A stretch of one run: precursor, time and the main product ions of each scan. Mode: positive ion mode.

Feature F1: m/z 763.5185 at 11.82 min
# m/z (Th) | I
101.0708 | 1000
102.0738 | 24
120.9665 | 39
164.9711 | 38
184.0738 | 179
185.0783 | 30
325.2115 | 48
426.2363 | 44
428.2519 | 84
457.2350 | 53
467.2541 | 65
489.2311 | 25
551.3244 | 26
760.5701 | 26

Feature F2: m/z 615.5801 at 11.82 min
# m/z (Th) | I
612.4098 | 26
615.5812 | 1000

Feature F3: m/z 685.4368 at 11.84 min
# m/z (Th) | I
683.4340 | 6
685.4368 | 1000

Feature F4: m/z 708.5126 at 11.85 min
# m/z (Th) | I
165.0912 | 71
365.1058 | 49
427.3565 | 53
439.2040 | 94
495.2710 | 682
496.2693 | 250
551.3295 | 874
552.3305 | 492
553.3335 | 97
607.3913 | 806
608.3962 | 439
609.3960 | 87
663.4551 | 1000
664.4566 | 537
665.4558 | 100
705.4618 | 59
706.4903 | 53
708.5022 | 52

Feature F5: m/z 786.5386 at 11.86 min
# m/z (Th) | I
124.0872 | 1000
125.0830 | 451
127.0875 | 53
184.0751 | 188
337.1703 | 88
338.1708 | 73
339.1639 | 208
340.1671 | 68
341.1624 | 66
495.2639 | 63
551.3342 | 70
599.5015 | 412
600.5089 | 112
607.3885 | 96
661.4274 | 51
663.4511 | 116
664.4669 | 48
783.4429 | 46

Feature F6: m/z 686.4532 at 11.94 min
# m/z (Th) | I
157.1234 | 76
365.2227 | 39
438.2842 | 46
467.3138 | 37
496.3327 | 54
505.3342 | 49
533.3265 | 58
670.7811 | 60
671.1187 | 50
671.4512 | 63
683.4561 | 48
686.4525 | 1000

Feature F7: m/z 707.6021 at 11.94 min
# m/z (Th) | I
149.0988 | 96
164.0851 | 84
165.0902 | 1000
203.1157 | 58
205.1200 | 158
219.1401 | 59
245.1548 | 69
279.2360 | 63
365.1068 | 91
427.3584 | 290
428.3650 | 225
429.3667 | 94
443.3157 | 64
551.3229 | 54
607.3795 | 74
705.4724 | 181

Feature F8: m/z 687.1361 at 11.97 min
# m/z (Th) | I
389.2518 | 16
417.2423 | 14
438.2892 | 32
447.2934 | 17
468.3148 | 16
496.3291 | 18
496.8301 | 20
621.4209 | 14
670.7911 | 15
671.1188 | 42
685.4311 | 122
687.1353 | 1000

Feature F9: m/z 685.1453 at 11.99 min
# m/z (Th) | I
117.0930 | 350
186.1225 | 387
380.2443 | 359
447.2894 | 623
467.3173 | 516
496.3271 | 401
563.3817 | 429
670.7798 | 1000
671.1187 | 913
682.4272 | 563
683.4224 | 373

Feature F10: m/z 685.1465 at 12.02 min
# m/z (Th) | I
380.7627 | 555
389.2538 | 925
409.2690 | 792
409.7730 | 503
438.2903 | 1000
447.2934 | 659
467.3012 | 948
467.8051 | 480
496.3423 | 885
505.3337 | 792
525.3566 | 641
621.4168 | 827
622.4273 | 520
670.7802 | 740
679.4600 | 636
680.4662 | 486
682.4670 | 740
683.4182 | 480

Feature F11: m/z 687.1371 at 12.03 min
# m/z (Th) | I
117.0895 | 10
313.2019 | 8
351.2230 | 13
389.2546 | 11
409.2686 | 19
438.2877 | 23
438.7922 | 11
496.3264 | 12
496.8291 | 8
505.3412 | 9
554.3723 | 10
563.3728 | 10
670.7847 | 12
671.1299 | 11
671.4469 | 8
679.4697 | 16
685.4372 | 53
687.1379 | 1000

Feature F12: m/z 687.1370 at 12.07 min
# m/z (Th) | I
117.0890 | 11
313.1982 | 9
380.2554 | 12
409.2661 | 14
409.7619 | 12
438.2921 | 16
447.2937 | 15
467.3158 | 11
496.3304 | 13
496.8288 | 14
505.3293 | 10
525.3488 | 8
563.3734 | 12
621.4218 | 11
679.4591 | 13
680.4603 | 9
685.4380 | 31
687.1365 | 1000

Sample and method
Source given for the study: food metagenome
Instrument: maXis
Preparation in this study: Standard ethanol extraction; C18 reversed-phase UHPLC; Bruker maXis Impact Q-TOF, positive polarity LC-MS/MS.
This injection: extract: ethanol; material: corn; treatment: raw; method: C18 RP-UHPLC, positive mode, maXis Impact
Dataset: GFOP - Food - Plate12 fruit vegetable
Tags: Global FoodOmics, food, fruit, vegetable, GFOP, metabolome
Accession: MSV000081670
